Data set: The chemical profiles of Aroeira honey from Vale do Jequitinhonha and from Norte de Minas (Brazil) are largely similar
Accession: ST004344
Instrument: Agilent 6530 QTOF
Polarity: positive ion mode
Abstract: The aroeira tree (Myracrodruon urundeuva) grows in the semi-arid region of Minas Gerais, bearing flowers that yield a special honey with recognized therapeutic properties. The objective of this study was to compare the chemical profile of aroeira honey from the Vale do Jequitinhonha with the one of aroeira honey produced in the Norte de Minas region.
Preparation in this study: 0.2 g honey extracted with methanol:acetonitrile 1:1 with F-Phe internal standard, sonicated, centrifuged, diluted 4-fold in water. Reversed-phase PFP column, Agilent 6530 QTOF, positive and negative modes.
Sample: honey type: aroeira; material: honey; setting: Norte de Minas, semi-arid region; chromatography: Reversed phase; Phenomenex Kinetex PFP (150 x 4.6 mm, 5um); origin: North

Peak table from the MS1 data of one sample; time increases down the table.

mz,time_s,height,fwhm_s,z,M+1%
450.244,719,2.6e3,4,-,-
273.134,719,1.7e3,7,-,-
241.090,719,1.5e3,5,-,-
368.067,719,1.5e3,5,-,-
193.158,719,1.2e3,17,-,-
105.034,719,1.1e3,8,-,-
159.084,720,1.6e3,26,-,-
109.077,720,1.5e3,7,-,-
376.203,720,1.5e3,3,-,-
476.215,720,1.0e3,4,-,-
307.112,720,9.8e2,5,-,-
170.997,720,9.3e2,10,-,-
223.066,720,9.3e2,6,-,-
445.796,720,3.5e3,92,1,35
352.099,720,1.7e3,23,-,-
339.134,720,1.5e3,12,-,-
441.803,720,1.4e3,5,-,-
382.147,720,1.3e3,6,-,-
122.129,720,1.3e3,8,-,-
123.117,720,1.3e3,4,-,-
281.045,720,1.2e3,8,-,-
245.080,720,1.1e3,4,-,-
253.105,720,1.1e3,6,-,-
330.174,720,9.4e2,12,-,-
271.118,720,9.2e2,7,-,-
245.104,720,9.0e2,4,-,-
313.178,720,8.6e2,3,-,-
353.244,721,2.4e3,3,-,-
143.062,721,1.3e3,3,-,-
186.147,721,1.2e3,10,-,-
378.116,721,9.2e2,6,-,-
355.130,721,2.6e3,6,-,-
121.029,721,2.4e3,20,-,-
287.146,721,1.7e3,5,-,-
223.130,721,1.6e3,14,-,-
158.190,721,1.6e3,4,-,-
109.103,721,1.5e3,3,-,-
449.791,721,1.5e3,29,-,-
170.154,721,1.4e3,4,-,-
114.091,721,1.4e3,13,-,-
